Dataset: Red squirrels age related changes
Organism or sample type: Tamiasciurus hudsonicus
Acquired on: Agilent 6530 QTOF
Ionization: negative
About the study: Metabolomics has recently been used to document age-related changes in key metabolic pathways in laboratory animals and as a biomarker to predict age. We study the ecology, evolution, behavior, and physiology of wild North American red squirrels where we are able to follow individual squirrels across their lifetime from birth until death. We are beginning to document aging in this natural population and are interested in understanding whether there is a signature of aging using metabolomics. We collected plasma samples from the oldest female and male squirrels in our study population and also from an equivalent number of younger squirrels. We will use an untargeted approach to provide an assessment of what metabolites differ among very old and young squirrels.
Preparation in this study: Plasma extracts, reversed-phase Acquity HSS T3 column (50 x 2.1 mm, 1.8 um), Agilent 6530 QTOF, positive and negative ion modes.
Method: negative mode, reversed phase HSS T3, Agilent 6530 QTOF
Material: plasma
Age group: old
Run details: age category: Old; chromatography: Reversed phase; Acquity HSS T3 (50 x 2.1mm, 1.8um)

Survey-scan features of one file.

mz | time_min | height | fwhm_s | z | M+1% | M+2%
164.067 | 2.84 | 1.5e3 | 7 | - | - | -
223.028 | 2.89 | 4.9e3 | 5 | 1 | 11 | -
291.016 | 2.89 | 4.0e3 | 5 | 1 | 15 | -
280.987 | 2.89 | 2.8e3 | 5 | - | - | -
259.004 | 2.89 | 2.7e3 | 6 | - | - | -
164.038 | 2.89 | 2.2e3 | 12 | - | - | -
261.004 | 2.89 | 1.6e3 | 6 | - | - | -
73.030 | 2.91 | 2.9e3 | 9 | - | - | -
153.021 | 2.91 | 1.9e3 | 3 | - | - | -
225.064 | 2.92 | 1.7e3 | 5 | - | - | -
180.034 | 2.92 | 2.5e3 | 10 | - | - | -
189.041 | 2.93 | 1.6e3 | 5 | - | - | -
145.051 | 2.97 | 2.6e3 | 15 | - | - | -
233.014 | 2.97 | 2.1e3 | 14 | - | - | -
229.069 | 3.01 | 1.4e3 | 10 | - | - | -
175.013 | 3.06 | 2.5e3 | 10 | - | - | -
208.062 | 3.06 | 1.5e3 | 6 | - | - | -
185.043 | 3.07 | 4.9e3 | 11 | - | - | -
130.087 | 3.07 | 1.6e3 | 9 | - | - | -
246.994 | 3.08 | 5.3e3 | 8 | - | - | -
59.015 | 3.08 | 2.4e3 | 7 | - | - | -
87.046 | 3.08 | 1.7e3 | 6 | - | - | -
175.010 | 3.09 | 2.2e3 | 4 | - | - | -
194.046 | 3.11 | 2.4e3 | 5 | - | - | -
313.068 | 3.11 | 1.8e3 | 8 | - | - | -
157.013 | 3.16 | 1.7e3 | 17 | - | - | -
225.082 | 3.16 | 1.7e3 | 3 | - | - | -
216.986 | 3.17 | 6.3e3 | 4 | - | - | -
178.977 | 3.20 | 1.7e3 | 60 | - | - | -
102.956 | 3.20 | 1.4e3 | 57 | - | - | -
248.002 | 3.21 | 3.6e3 | 8 | - | - | -
207.836 | 3.21 | 2.2e3 | 26 | - | - | -
259.816 | 3.21 | 1.4e3 | 14 | - | - | -
237.974 | 3.22 | 1.5e3 | 8 | - | - | -
231.992 | 3.22 | 1.5e3 | 14 | - | - | -
63.963 | 3.22 | 1.6e3 | 8 | - | - | -
205.839 | 3.23 | 2.3e3 | 29 | - | - | -
149.025 | 3.23 | 1.7e3 | 7 | - | - | -
255.822 | 3.24 | 3.8e3 | 19 | - | - | -
257.819 | 3.27 | 3.4e3 | 21 | - | - | -
